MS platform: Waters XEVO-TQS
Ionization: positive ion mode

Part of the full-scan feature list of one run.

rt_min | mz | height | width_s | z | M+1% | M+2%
8.91 | 798.639 | 8.7e6 | 82 | - | - | -
8.97 | 150.445 | 1.3e7 | 155 | - | - | -
9.07 | 445.693 | 7.7e6 | 218 | - | - | -
9.07 | 754.922 | 7.5e6 | 32 | - | - | -
9.18 | 579.220 | 7.6e6 | 64 | - | - | -
9.18 | 540.430 | 7.4e6 | 28 | - | - | -
9.44 | 684.002 | 2.1e7 | 22 | - | - | -
9.44 | 683.938 | 1.8e7 | 32 | - | - | -
9.44 | 683.810 | 1.8e7 | 28 | - | - | -
9.44 | 683.682 | 1.6e7 | 35 | - | - | -
9.44 | 684.899 | 1.5e7 | 28 | - | - | -
9.44 | 685.027 | 1.5e7 | 25 | - | - | -
9.44 | 684.514 | 1.3e7 | 32 | - | - | -
9.44 | 685.091 | 1.3e7 | 25 | - | - | -
9.44 | 684.771 | 1.2e7 | 54 | - | - | -
9.44 | 686.051 | 1.1e7 | 32 | - | - | -
9.44 | 685.923 | 1.1e7 | 19 | - | - | -
9.44 | 685.731 | 1.0e7 | 19 | - | - | -
9.44 | 685.987 | 1.0e7 | 13 | - | - | -
9.44 | 685.219 | 9.1e6 | 22 | - | - | -
9.44 | 686.115 | 9.0e6 | 16 | - | - | -
9.44 | 685.347 | 8.9e6 | 22 | - | - | -
9.49 | 684.066 | 2.1e7 | 41 | - | - | -
9.49 | 683.874 | 1.9e7 | 22 | - | - | -
9.49 | 684.130 | 1.9e7 | 38 | - | - | -
9.49 | 683.746 | 1.9e7 | 35 | - | - | -
9.49 | 684.195 | 1.7e7 | 25 | - | - | -
9.49 | 684.258 | 1.7e7 | 22 | - | - | -
9.49 | 683.554 | 1.6e7 | 19 | - | - | -
9.49 | 683.618 | 1.6e7 | 25 | - | - | -
9.49 | 684.322 | 1.4e7 | 38 | - | - | -
9.49 | 685.155 | 1.3e7 | 44 | - | - | -
9.49 | 684.450 | 1.3e7 | 35 | - | - | -
9.49 | 684.706 | 1.3e7 | 32 | - | - | -
9.49 | 684.963 | 1.3e7 | 28 | - | - | -
9.49 | 683.490 | 1.3e7 | 22 | - | - | -
9.49 | 684.835 | 1.3e7 | 38 | - | - | -
9.49 | 684.387 | 1.2e7 | 47 | - | - | -
9.49 | 685.603 | 1.2e7 | 19 | - | - | -
9.49 | 684.579 | 1.2e7 | 54 | - | - | -
9.49 | 684.643 | 1.2e7 | 41 | - | - | -
9.49 | 685.795 | 1.1e7 | 19 | - | - | -
9.49 | 686.179 | 1.1e7 | 13 | - | - | -
9.49 | 685.859 | 1.0e7 | 22 | - | - | -
9.49 | 685.667 | 9.8e6 | 19 | - | - | -
9.49 | 685.539 | 8.9e6 | 19 | - | - | -
9.49 | 388.336 | 8.4e6 | 25 | - | - | -
9.55 | 758.379 | 1.6e7 | 16 | - | - | -
9.60 | 758.059 | 2.4e7 | 19 | - | - | -
9.60 | 757.995 | 2.3e7 | 19 | - | - | -
9.60 | 757.931 | 2.2e7 | 19 | - | - | -
9.60 | 757.803 | 2.2e7 | 19 | - | - | -
9.60 | 757.867 | 2.1e7 | 22 | - | - | -
9.60 | 758.187 | 2.0e7 | 19 | - | - | -
9.60 | 758.251 | 2.0e7 | 19 | - | - | -
9.60 | 757.739 | 2.0e7 | 22 | - | - | -
9.60 | 758.123 | 2.0e7 | 19 | - | - | -
9.60 | 757.675 | 1.9e7 | 19 | - | - | -
9.60 | 759.019 | 1.9e7 | 19 | - | - | -
9.60 | 758.955 | 1.8e7 | 19 | - | - | -
9.60 | 758.827 | 1.8e7 | 19 | - | - | -
9.60 | 758.891 | 1.7e7 | 22 | - | - | -
9.60 | 759.147 | 1.7e7 | 16 | - | - | -
9.60 | 758.699 | 1.7e7 | 19 | - | - | -
9.60 | 758.763 | 1.7e7 | 19 | - | - | -
9.60 | 758.443 | 1.7e7 | 19 | - | - | -
9.60 | 759.083 | 1.6e7 | 19 | - | - | -
9.60 | 757.483 | 1.5e7 | 16 | - | - | -
9.60 | 757.611 | 1.5e7 | 22 | - | - | -
9.60 | 760.043 | 1.5e7 | 19 | - | - | -
9.60 | 759.787 | 1.5e7 | 19 | - | - | -
9.60 | 759.211 | 1.5e7 | 19 | - | - | -
9.60 | 758.571 | 1.5e7 | 19 | - | - | -
9.60 | 759.723 | 1.5e7 | 16 | - | - | -
9.60 | 758.507 | 1.5e7 | 19 | - | - | -
9.60 | 759.915 | 1.4e7 | 25 | - | - | -
9.60 | 757.547 | 1.4e7 | 19 | - | - | -
9.60 | 758.315 | 1.4e7 | 22 | - | - | -
9.60 | 759.979 | 1.4e7 | 19 | - | - | -
9.60 | 760.107 | 1.4e7 | 13 | - | - | -
9.60 | 759.659 | 1.4e7 | 22 | - | - | -
9.60 | 759.339 | 1.4e7 | 16 | - | - | -
9.60 | 759.531 | 1.4e7 | 16 | - | - | -
9.60 | 759.595 | 1.4e7 | 16 | - | - | -
9.60 | 759.275 | 1.4e7 | 13 | - | - | -
9.60 | 758.635 | 1.4e7 | 22 | - | - | -
9.60 | 759.851 | 1.2e7 | 19 | - | - | -
9.60 | 760.299 | 1.2e7 | 13 | - | - | -
9.60 | 759.467 | 1.1e7 | 16 | - | - | -
9.60 | 759.403 | 1.1e7 | 22 | - | - | -
9.60 | 760.235 | 1.1e7 | 16 | - | - | -
9.60 | 760.171 | 1.0e7 | 19 | - | - | -
9.60 | 513.737 | 8.7e6 | 54 | - | - | -
9.65 | 542.478 | 7.7e6 | 35 | - | - | -
9.71 | 542.350 | 1.0e7 | 19 | - | - | -
9.71 | 542.286 | 9.3e6 | 16 | - | - | -
9.76 | 831.858 | 9.7e6 | 13 | - | - | -
9.76 | 831.730 | 8.2e6 | 13 | - | - | -
9.76 | 832.050 | 7.9e6 | 13 | - | - | -
9.76 | 542.158 | 7.8e6 | 22 | - | - | -
9.81 | 569.939 | 9.8e6 | 16 | - | - | -
9.81 | 542.222 | 7.3e6 | 25 | - | - | -
9.86 | 570.515 | 2.0e7 | 25 | - | - | -
9.86 | 570.387 | 2.0e7 | 35 | - | - | -
9.86 | 570.451 | 1.8e7 | 35 | - | - | -
9.86 | 570.579 | 1.8e7 | 35 | - | - | -
9.86 | 570.259 | 1.7e7 | 57 | - | - | -
9.86 | 570.707 | 1.5e7 | 41 | - | - | -
9.86 | 570.003 | 1.2e7 | 32 | - | - | -
9.86 | 571.347 | 9.5e6 | 19 | - | - | -
9.86 | 571.603 | 8.2e6 | 13 | - | - | -
9.86 | 606.552 | 8.0e6 | 28 | - | - | -
9.86 | 542.414 | 7.9e6 | 44 | - | - | -
9.86 | 571.475 | 7.9e6 | 16 | - | - | -
9.86 | 571.411 | 7.6e6 | 16 | - | - | -
9.86 | 571.283 | 7.6e6 | 13 | - | - | -
9.92 | 570.323 | 1.7e7 | 38 | - | - | -
9.92 | 570.195 | 1.6e7 | 38 | - | - | -
9.92 | 570.643 | 1.5e7 | 47 | - | - | -
9.92 | 570.131 | 1.4e7 | 44 | - | - | -
9.92 | 570.771 | 1.4e7 | 32 | - | - | -
9.92 | 570.067 | 1.3e7 | 63 | - | - | -
9.92 | 570.835 | 9.6e6 | 25 | - | - | -
9.92 | 571.219 | 8.0e6 | 16 | - | - | -
9.92 | 518.154 | 7.9e6 | 25 | - | - | -
10.02 | 606.424 | 9.4e6 | 133 | - | - | -
10.18 | 665.696 | 8.9e6 | 44 | - | - | -
10.18 | 754.666 | 8.6e6 | 35 | - | - | -
10.18 | 609.625 | 8.5e6 | 63 | - | - | -
10.18 | 753.770 | 7.9e6 | 41 | - | - | -
10.18 | 578.708 | 7.9e6 | 28 | - | - | -
10.23 | 610.009 | 9.9e6 | 117 | - | - | -
10.29 | 752.298 | 1.1e7 | 240 | - | - | -
10.29 | 797.999 | 1.0e7 | 247 | - | - | -
10.29 | 628.507 | 8.8e6 | 38 | - | - | -
10.29 | 387.952 | 8.8e6 | 28 | - | - | -
10.29 | 460.480 | 8.4e6 | 22 | - | - | -
10.29 | 798.575 | 8.1e6 | 405 | - | - | -
10.29 | 628.251 | 7.9e6 | 51 | - | - | -
10.29 | 473.922 | 7.5e6 | 25 | - | - | -
10.34 | 518.090 | 9.2e6 | 32 | - | - | -
10.34 | 487.941 | 7.6e6 | 22 | - | - | -
10.39 | 798.511 | 1.0e7 | 44 | - | - | -
10.39 | 496.390 | 9.8e6 | 111 | - | - | -
10.39 | 362.730 | 9.1e6 | 92 | - | - | -
10.39 | 606.488 | 8.9e6 | 35 | - | - | -
10.39 | 711.398 | 8.3e6 | 92 | - | - | -
10.44 | 518.538 | 9.1e6 | 117 | - | - | -
10.44 | 621.658 | 8.6e6 | 66 | - | - | -
10.50 | 540.046 | 9.2e6 | 44 | - | - | -
10.50 | 610.137 | 9.0e6 | 142 | - | - | -
10.50 | 609.689 | 8.7e6 | 66 | - | - | -
10.50 | 797.807 | 8.0e6 | 47 | - | - | -
10.55 | 474.114 | 1.1e7 | 231 | - | - | -
10.55 | 609.817 | 9.4e6 | 108 | - | - | -
10.60 | 609.945 | 9.7e6 | 120 | - | - | -
10.60 | 240.586 | 7.8e6 | 28 | - | - | -
10.60 | 528.524 | 7.3e6 | 25 | - | - | -
10.65 | 797.935 | 1.0e7 | 449 | - | - | -
10.65 | 496.454 | 7.7e6 | 35 | - | - | -
10.65 | 798.639 | 7.3e6 | 28 | - | - | -
10.71 | 474.178 | 1.2e7 | 231 | - | - | -
10.71 | 303.644 | 9.1e6 | 41 | - | - | -
10.71 | 752.426 | 7.6e6 | 89 | - | - | -
10.71 | 534.669 | 7.3e6 | 35 | - | - | -
10.76 | 606.296 | 1.1e7 | 92 | - | - | -
10.76 | 606.360 | 1.0e7 | 212 | - | - | -
10.76 | 610.201 | 9.0e6 | 70 | - | - | -
10.76 | 488.005 | 7.3e6 | 25 | - | - | -
10.81 | 539.918 | 1.1e7 | 111 | - | - | -
10.81 | 753.770 | 8.9e6 | 54 | - | - | -
10.81 | 584.597 | 8.7e6 | 22 | - | - | -
10.81 | 711.334 | 8.6e6 | 108 | - | - | -
10.87 | 711.206 | 9.1e6 | 120 | - | - | -
10.87 | 628.379 | 8.7e6 | 108 | - | - | -
10.87 | 609.753 | 8.7e6 | 98 | - | - | -
10.92 | 562.513 | 1.0e7 | 158 | - | - | -
10.92 | 609.881 | 1.0e7 | 108 | - | - | -
10.92 | 518.090 | 9.4e6 | 57 | - | - | -
10.92 | 460.480 | 8.7e6 | 108 | - | - | -
10.92 | 610.073 | 8.3e6 | 123 | - | - | -
10.92 | 750.378 | 8.1e6 | 155 | - | - | -
10.97 | 460.543 | 9.1e6 | 165 | - | - | -
11.02 | 489.669 | 1.0e7 | 111 | - | - | -
11.02 | 606.488 | 9.1e6 | 22 | - | - | -
11.02 | 570.579 | 7.5e6 | 63 | - | - | -
11.08 | 606.168 | 8.5e6 | 66 | - | - | -
11.08 | 517.962 | 7.9e6 | 47 | - | - | -
11.08 | 628.507 | 7.5e6 | 60 | - | - | -
11.13 | 518.218 | 1.0e7 | 168 | - | - | -
11.13 | 474.050 | 1.0e7 | 120 | - | - | -
11.13 | 518.474 | 9.8e6 | 193 | - | - | -
11.13 | 430.137 | 8.8e6 | 51 | - | - | -
11.13 | 562.129 | 8.4e6 | 158 | - | - | -
11.13 | 430.265 | 7.4e6 | 16 | - | - | -
11.18 | 518.154 | 1.2e7 | 120 | - | - | -
11.18 | 711.270 | 9.2e6 | 443 | - | - | -
11.18 | 540.750 | 8.5e6 | 32 | - | - | -
11.18 | 628.315 | 8.5e6 | 108 | - | - | -
11.18 | 606.552 | 7.9e6 | 51 | - | - | -
